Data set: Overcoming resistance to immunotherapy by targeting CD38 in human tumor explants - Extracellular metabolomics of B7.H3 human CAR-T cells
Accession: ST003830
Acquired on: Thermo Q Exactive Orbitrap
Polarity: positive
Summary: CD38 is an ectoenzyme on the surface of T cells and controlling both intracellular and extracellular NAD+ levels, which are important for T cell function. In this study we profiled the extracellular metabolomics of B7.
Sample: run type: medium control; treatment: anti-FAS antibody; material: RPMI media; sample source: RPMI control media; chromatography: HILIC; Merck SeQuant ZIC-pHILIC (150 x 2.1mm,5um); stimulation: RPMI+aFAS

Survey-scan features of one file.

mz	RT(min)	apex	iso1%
153.058	4.13	3.1e5	-
215.139	4.15	3.3e6	15
162.076	4.15	2.3e6	-
481.212	4.15	2.2e6	-
214.091	4.15	1.2e6	-
228.087	4.15	1.1e6	-
151.087	4.15	8.6e5	-
257.063	4.15	8.4e5	-
206.083	4.15	7.4e5	-
258.074	4.15	7.4e5	-
382.158	4.15	3.8e5	-
264.144	4.15	3.7e5	-
319.114	4.17	4.1e5	-
258.108	4.19	1.5e6	-
445.126	4.19	1.4e6	-
440.149	4.19	1.1e6	-
180.095	4.19	1.0e6	-
224.013	4.19	7.5e5	-
260.077	4.19	5.3e5	-
271.113	4.19	4.1e5	-
443.146	4.19	3.2e5	-
98.071	4.21	2.9e6	-
73.076	4.21	2.9e6	-
137.082	4.21	1.5e6	-
101.071	4.21	1.4e6	-
97.076	4.21	1.0e6	-
147.088	4.21	7.1e5	-
180.094	4.21	7.0e5	-
242.284	4.21	6.3e5	-
150.103	4.21	4.2e5	-
75.055	4.21	4.1e5	-
199.072	4.21	4.0e5	-
87.055	4.21	3.3e5	-
224.093	4.21	3.2e5	-
161.056	4.21	3.1e5	-
158.118	4.24	8.5e5	-
217.104	4.24	7.2e5	-
482.215	4.24	6.1e5	-
283.064	4.24	4.5e5	-
72.044	4.24	3.3e5	-
368.136	4.26	1.5e6	16
532.197	4.26	1.5e6	25
386.146	4.26	1.3e6	-
490.121	4.26	8.8e5	-
202.217	4.26	6.6e5	-
484.211	4.26	5.7e5	-
367.139	4.26	5.5e5	-
472.110	4.26	4.2e5	-
489.124	4.26	3.8e5	-
331.131	4.26	3.8e5	-
441.152	4.26	3.5e5	-
189.123	4.26	3.1e5	-
302.071	4.28	2.0e6	-
134.118	4.28	1.6e6	-
222.087	4.28	1.2e6	-
377.094	4.30	1.2e6	-
392.076	4.30	7.9e5	-
307.026	4.30	7.2e5	-
203.053	4.30	6.7e5	-
100.076	4.30	6.5e5	-
301.075	4.30	4.9e5	-
465.133	4.30	4.8e5	-
172.097	4.30	4.0e5	-
180.080	4.32	6.5e5	-
340.114	4.32	6.4e5	-
203.082	4.32	3.3e5	-
250.092	4.34	2.0e6	13
408.167	4.34	6.4e5	-
187.089	4.34	3.5e5	-
143.075	4.34	3.2e5	-
146.045	4.34	3.1e5	-
204.087	4.36	2.2e6	-
706.229	4.36	1.8e6	-
144.079	4.36	6.4e5	-
191.103	4.36	3.4e5	-
220.129	4.36	3.1e5	-
134.027	4.38	1.4e6	-
107.061	4.38	1.2e6	-
254.114	4.38	5.9e5	-
271.093	4.38	4.4e5	-
174.113	4.38	3.5e5	-
353.295	4.38	3.4e5	-
136.087	4.40	1.3e6	-
187.072	4.40	8.0e5	-
139.098	4.40	6.1e5	-
275.139	4.40	6.0e5	-
259.129	4.40	5.3e5	-
176.093	4.40	4.8e5	-
153.077	4.40	4.8e5	-
407.183	4.40	4.7e5	-
661.236	4.40	3.8e5	-
73.076	4.42	3.3e6	-
126.055	4.42	3.2e6	7
98.071	4.42	2.8e6	-
137.082	4.42	2.3e6	-
140.082	4.42	2.2e6	-
353.099	4.42	1.8e6	-
122.071	4.42	1.8e6	-
311.132	4.42	1.7e6	-
110.071	4.42	1.6e6	-
